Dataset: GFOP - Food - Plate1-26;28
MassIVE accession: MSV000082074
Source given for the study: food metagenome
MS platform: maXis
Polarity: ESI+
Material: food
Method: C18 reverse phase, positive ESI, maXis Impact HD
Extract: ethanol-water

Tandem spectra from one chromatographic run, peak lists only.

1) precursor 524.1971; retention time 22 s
182.0809   1000 / 165.0540   979 / 136.0750   778 / 123.0432   122 / 166.0560   106 / 183.0830   104 / 147.0442   94 / 137.0797   64

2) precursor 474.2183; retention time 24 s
132.1017   1000 / 86.0981   300 / 159.0271   203 / 133.1036   77 / 291.0706   70

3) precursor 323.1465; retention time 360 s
209.1508   1000 / 323.1473   209 / 321.2773   116 / 210.1530   110 / 127.0734   66 / 251.1247   61 / 139.0714   44

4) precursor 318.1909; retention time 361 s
209.1507   1000 / 113.0600   119 / 127.0733   70

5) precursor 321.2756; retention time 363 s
209.1499   1000 / 321.2764   128 / 210.1525   105

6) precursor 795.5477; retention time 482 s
795.5425   1000 / 184.0737   85 / 133.0850   30 / 613.3436   22 / 653.5543   18

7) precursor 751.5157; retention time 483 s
751.5178   1000 / 184.0731   26 / 389.3069   15 / 748.5610   14 / 177.1124   11 / 133.0860   11

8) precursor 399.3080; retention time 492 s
399.3076   1000 / 337.2046   140 / 163.0119   40 / 319.1935   38 / 338.2098   33 / 331.2164   24

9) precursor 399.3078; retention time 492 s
399.3068   1000 / 337.2051   417 / 319.1944   74 / 338.2132   74 / 355.2166   70 / 331.2148   69 / 356.2204   46

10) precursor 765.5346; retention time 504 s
765.5331   1000 / 184.0719   309 / 164.0090   74 / 625.5189   59 / 627.5337   54 / 603.5364   45 / 723.4821   42 / 577.5140   41 / 120.9658   40 / 626.5233   28 / 133.0872   26

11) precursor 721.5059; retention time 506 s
721.5078   1000 / 577.5208   144 / 184.0746   50 / 578.5219   43 / 621.4836   27

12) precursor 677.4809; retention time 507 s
677.4809   1000 / 184.0736   188 / 185.0743   20 / 576.5072   19

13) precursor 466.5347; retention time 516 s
466.5361   1000 / 466.3703   237

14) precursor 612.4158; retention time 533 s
612.4138   1000 / 184.0701   41

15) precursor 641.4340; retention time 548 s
641.4360   1000 / 303.1379   67 / 184.0762   62

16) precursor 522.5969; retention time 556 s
522.5978   1000 / 270.3164   28

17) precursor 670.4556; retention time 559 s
670.4529   1000 / 575.5063   424 / 576.5067   167 / 622.0322   120 / 263.2346   60 / 161.1331   52

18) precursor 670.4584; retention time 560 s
670.4563   1000 / 575.5029   331 / 576.5101   104 / 447.2903   68 / 239.2350   61 / 313.2764   54 / 184.0738   54 / 505.3303   43 / 389.2420   42

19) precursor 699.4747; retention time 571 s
699.4766   1000 / 599.5040   164 / 576.5126   112 / 184.0728   99 / 600.5041   69 / 601.5125   56 / 696.4664   50

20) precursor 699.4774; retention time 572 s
699.4760   1000 / 599.5009   139 / 598.4833   95 / 600.5123   66 / 389.2539   50 / 576.5060   47 / 123.1168   46 / 263.2375   44 / 184.0704   42

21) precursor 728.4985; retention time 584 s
184.0726   1000 / 728.4968   199

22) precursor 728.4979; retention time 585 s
184.0729   1000 / 728.4959   163 / 185.0756   40

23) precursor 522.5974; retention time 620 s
522.5980   1000 / 270.3169   32 / 520.5773   31 / 190.9019   17 / 184.0734   12

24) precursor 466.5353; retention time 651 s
466.5339   1000 / 463.3028   26 / 242.2825   23

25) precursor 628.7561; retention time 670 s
628.7576   1000 / 496.3322   64 / 117.0896   61

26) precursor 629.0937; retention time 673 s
629.0901   1000 / 496.8286   51

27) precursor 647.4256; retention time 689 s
647.4212   1000 / 264.2637   404 / 417.2531   99 / 632.7648   97 / 467.3017   95 / 265.2740   90 / 505.3354   89 / 380.2548   87

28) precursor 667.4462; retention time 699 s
667.4485   1000 / 651.4378   63 / 652.1178   53 / 533.3390   49

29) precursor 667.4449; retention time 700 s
667.4457   1000 / 447.2941   48 / 525.3474   47 / 505.3333   45 / 652.0963   43 / 651.7906   42 / 186.1219   39

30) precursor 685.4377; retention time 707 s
685.4341   1000 / 685.2984   30

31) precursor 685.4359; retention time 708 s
685.4360   1000 / 685.2482   6

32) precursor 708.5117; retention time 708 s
607.3901   1000 / 551.3290   923 / 663.4525   789 / 495.2672   682 / 608.3932   406 / 664.4588   370 / 552.3293   333 / 496.2670   183 / 609.3920   120 / 665.4650   86 / 439.2018   79 / 553.3354   48 / 497.2742   42 / 705.4560   42

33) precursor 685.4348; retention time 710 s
685.4346   1000

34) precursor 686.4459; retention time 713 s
686.4455   1000 / 670.7756   75 / 671.1268   43 / 683.4440   40 / 533.3280   36 / 452.2882   35 / 475.2852   29

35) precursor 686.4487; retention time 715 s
686.4472   1000 / 671.1194   62 / 452.2741   55 / 533.3211   50 / 481.3031   48 / 417.2440   45 / 351.2202   35
